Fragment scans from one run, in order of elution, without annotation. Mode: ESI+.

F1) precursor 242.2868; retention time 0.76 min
mz: 242.288, int: 999; mz: 224.876, int: 129; mz: 141.958, int: 127; mz: 204.092, int: 84; mz: 153.994, int: 81; mz: 228.936, int: 81; mz: 213.918, int: 79; mz: 235.001, int: 77; mz: 196.976, int: 74; mz: 226.892, int: 72

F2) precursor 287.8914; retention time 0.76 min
mz: 282.886, int: 999; mz: 264.875, int: 985; mz: 190.875, int: 744; mz: 226.898, int: 547; mz: 208.885, int: 484; mz: 172.864, int: 438; mz: 248.902, int: 375; mz: 266.916, int: 375; mz: 222.859, int: 326; mz: 230.892, int: 323

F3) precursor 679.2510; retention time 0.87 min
mz: 365.138, int: 999; mz: 337.107, int: 489; mz: 366.140, int: 151; mz: 338.108, int: 145; mz: 367.144, int: 52; mz: 501.162, int: 40; mz: 105.039, int: 38; mz: 609.146, int: 38; mz: 368.226, int: 37; mz: 167.073, int: 34

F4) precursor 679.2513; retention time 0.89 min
mz: 365.136, int: 999; mz: 337.105, int: 568; mz: 366.139, int: 290; mz: 338.111, int: 88; mz: 367.146, int: 45; mz: 239.120, int: 41; mz: 339.118, int: 40; mz: 425.078, int: 40; mz: 337.176, int: 38; mz: 157.085, int: 37

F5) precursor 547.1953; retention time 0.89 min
mz: 337.106, int: 999; mz: 338.107, int: 209; mz: 233.080, int: 118; mz: 188.068, int: 66; mz: 198.827, int: 38; mz: 134.063, int: 38; mz: 335.721, int: 38; mz: 337.180, int: 38; mz: 163.083, int: 37; mz: 194.118, int: 36

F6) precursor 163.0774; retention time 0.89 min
mz: 163.080, int: 999; mz: 113.967, int: 373; mz: 139.039, int: 287; mz: 145.087, int: 287; mz: 121.013, int: 270; mz: 135.041, int: 244; mz: 108.954, int: 223; mz: 105.036, int: 219; mz: 109.122, int: 214; mz: 145.107, int: 201

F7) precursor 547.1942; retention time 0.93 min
mz: 337.107, int: 999; mz: 233.082, int: 262; mz: 338.111, int: 231; mz: 205.100, int: 93; mz: 338.146, int: 58; mz: 199.096, int: 57; mz: 206.103, int: 53; mz: 195.069, int: 45; mz: 339.116, int: 45; mz: 217.081, int: 44

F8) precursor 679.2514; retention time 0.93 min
mz: 365.138, int: 999; mz: 337.106, int: 726; mz: 366.143, int: 215; mz: 367.149, int: 147; mz: 338.110, int: 109; mz: 146.083, int: 54; mz: 241.116, int: 52; mz: 361.184, int: 52; mz: 278.992, int: 50; mz: 363.951, int: 50

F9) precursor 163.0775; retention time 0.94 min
mz: 163.079, int: 999; mz: 105.036, int: 689; mz: 145.023, int: 279; mz: 106.041, int: 271; mz: 87.046, int: 263; mz: 147.069, int: 255; mz: 139.046, int: 251; mz: 140.039, int: 247; mz: 145.087, int: 191; mz: 128.078, int: 179

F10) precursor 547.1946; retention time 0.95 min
mz: 337.107, int: 999; mz: 233.081, int: 243; mz: 338.108, int: 216; mz: 188.074, int: 119; mz: 365.135, int: 78; mz: 205.102, int: 67; mz: 345.731, int: 63; mz: 347.056, int: 50; mz: 231.171, int: 50; mz: 191.037, int: 49

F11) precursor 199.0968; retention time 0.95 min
mz: 199.096, int: 999; mz: 140.049, int: 440; mz: 179.086, int: 308; mz: 135.087, int: 276; mz: 138.019, int: 276; mz: 197.014, int: 272; mz: 111.079, int: 268; mz: 180.087, int: 260; mz: 155.018, int: 256; mz: 175.044, int: 256

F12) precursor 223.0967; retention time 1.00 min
mz: 223.094, int: 999; mz: 131.092, int: 164; mz: 120.079, int: 145; mz: 179.085, int: 145; mz: 163.045, int: 141; mz: 121.105, int: 139; mz: 170.884, int: 139; mz: 207.059, int: 133; mz: 149.097, int: 127; mz: 202.081, int: 127

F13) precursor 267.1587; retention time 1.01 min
mz: 267.159, int: 999; mz: 252.148, int: 306; mz: 249.114, int: 266; mz: 177.090, int: 256; mz: 226.750, int: 246; mz: 119.087, int: 243; mz: 99.071, int: 210; mz: 247.079, int: 204; mz: 207.062, int: 200; mz: 223.005, int: 200

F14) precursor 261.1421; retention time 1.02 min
mz: 183.104, int: 999; mz: 243.031, int: 857; mz: 245.143, int: 774; mz: 101.063, int: 666; mz: 142.053, int: 657; mz: 86.104, int: 599; mz: 238.131, int: 566; mz: 198.119, int: 557; mz: 227.060, int: 557; mz: 123.079, int: 541

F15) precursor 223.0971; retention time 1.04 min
mz: 223.095, int: 999; mz: 183.101, int: 157; mz: 205.103, int: 134; mz: 166.084, int: 108; mz: 99.043, int: 103; mz: 182.077, int: 97; mz: 193.020, int: 93; mz: 164.093, int: 90; mz: 181.086, int: 90; mz: 181.201, int: 89

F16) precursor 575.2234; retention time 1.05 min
mz: 365.138, int: 999; mz: 337.107, int: 665; mz: 261.110, int: 516; mz: 233.083, int: 298; mz: 191.045, int: 245; mz: 232.142, int: 203; mz: 263.092, int: 191; mz: 260.098, int: 188; mz: 365.086, int: 188; mz: 545.310, int: 188

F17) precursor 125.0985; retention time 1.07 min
mz: 125.099, int: 999; mz: 84.961, int: 334; mz: 108.086, int: 301; mz: 84.948, int: 246; mz: 111.039, int: 231; mz: 102.970, int: 213; mz: 107.093, int: 202; mz: 81.072, int: 198; mz: 83.050, int: 198; mz: 95.054, int: 165

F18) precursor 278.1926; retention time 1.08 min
mz: 278.189, int: 999; mz: 191.091, int: 474; mz: 118.089, int: 401; mz: 218.104, int: 337; mz: 259.064, int: 324; mz: 218.136, int: 316; mz: 235.095, int: 299; mz: 185.081, int: 282; mz: 259.144, int: 278; mz: 233.072, int: 273

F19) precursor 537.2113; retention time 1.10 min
mz: 337.106, int: 999; mz: 225.113, int: 414; mz: 338.108, int: 319; mz: 365.135, int: 169; mz: 343.108, int: 107; mz: 223.093, int: 96; mz: 229.005, int: 92; mz: 424.141, int: 90; mz: 101.008, int: 89; mz: 369.131, int: 87

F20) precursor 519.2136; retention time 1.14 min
mz: 188.072, int: 999; mz: 205.099, int: 512; mz: 206.101, int: 213; mz: 149.060, int: 177; mz: 189.077, int: 177; mz: 160.081, int: 146; mz: 337.112, int: 139; mz: 146.059, int: 132; mz: 204.135, int: 125; mz: 163.081, int: 124

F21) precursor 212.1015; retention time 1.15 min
mz: 149.062, int: 999; mz: 105.035, int: 287; mz: 150.066, int: 135; mz: 167.073, int: 98; mz: 195.068, int: 70; mz: 193.093, int: 70; mz: 177.056, int: 62; mz: 151.041, int: 54; mz: 106.038, int: 49; mz: 123.936, int: 47

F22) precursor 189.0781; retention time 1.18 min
mz: 146.062, int: 999; mz: 189.077, int: 576; mz: 158.048, int: 250; mz: 144.080, int: 240; mz: 171.103, int: 240; mz: 158.068, int: 230; mz: 95.101, int: 227; mz: 108.088, int: 218; mz: 143.014, int: 211; mz: 118.062, int: 205

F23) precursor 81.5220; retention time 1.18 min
mz: 81.071, int: 999

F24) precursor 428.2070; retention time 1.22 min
mz: 114.094, int: 999; mz: 223.094, int: 317; mz: 149.062, int: 220; mz: 205.102, int: 178; mz: 242.074, int: 169; mz: 226.118, int: 166; mz: 257.074, int: 150; mz: 267.156, int: 148; mz: 271.093, int: 148; mz: 225.115, int: 143

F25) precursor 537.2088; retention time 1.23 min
mz: 337.108, int: 999; mz: 338.114, int: 173; mz: 365.133, int: 145; mz: 225.113, int: 95; mz: 85.071, int: 83; mz: 263.130, int: 83; mz: 277.093, int: 82; mz: 221.076, int: 77; mz: 168.123, int: 75; mz: 143.111, int: 74

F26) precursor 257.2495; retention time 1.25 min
mz: 163.077, int: 999; mz: 239.152, int: 755; mz: 125.101, int: 732; mz: 257.251, int: 454; mz: 227.051, int: 431; mz: 211.213, int: 409; mz: 95.089, int: 392; mz: 211.056, int: 392; mz: 105.034, int: 363; mz: 240.147, int: 363

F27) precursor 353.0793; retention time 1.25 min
mz: 353.079, int: 999; mz: 181.087, int: 696; mz: 152.097, int: 593; mz: 327.119, int: 593; mz: 183.102, int: 551; mz: 220.958, int: 454; mz: 351.224, int: 424; mz: 114.091, int: 418; mz: 193.081, int: 418; mz: 322.030, int: 418

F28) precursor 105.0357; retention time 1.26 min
mz: 105.035, int: 999; mz: 93.034, int: 191; mz: 97.032, int: 177

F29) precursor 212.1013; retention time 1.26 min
mz: 149.061, int: 999; mz: 105.036, int: 624; mz: 153.057, int: 133; mz: 106.041, int: 119; mz: 167.074, int: 118; mz: 201.090, int: 115; mz: 170.090, int: 111; mz: 139.860, int: 94; mz: 193.089, int: 93; mz: 125.990, int: 88

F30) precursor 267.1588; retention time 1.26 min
mz: 267.158, int: 999; mz: 209.118, int: 496; mz: 244.060, int: 490; mz: 164.080, int: 471; mz: 251.038, int: 452; mz: 141.055, int: 426; mz: 121.041, int: 414; mz: 258.095, int: 414; mz: 149.097, int: 407; mz: 116.035, int: 401

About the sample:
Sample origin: Homo sapiens
MS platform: maXis
Preparation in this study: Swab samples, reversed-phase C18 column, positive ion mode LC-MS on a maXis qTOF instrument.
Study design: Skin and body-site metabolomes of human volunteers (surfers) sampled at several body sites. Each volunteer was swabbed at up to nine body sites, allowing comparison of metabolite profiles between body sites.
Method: C18 column, positive mode, maXis
Material: swab, ear
Study: Surferbiome Morocco
MassIVE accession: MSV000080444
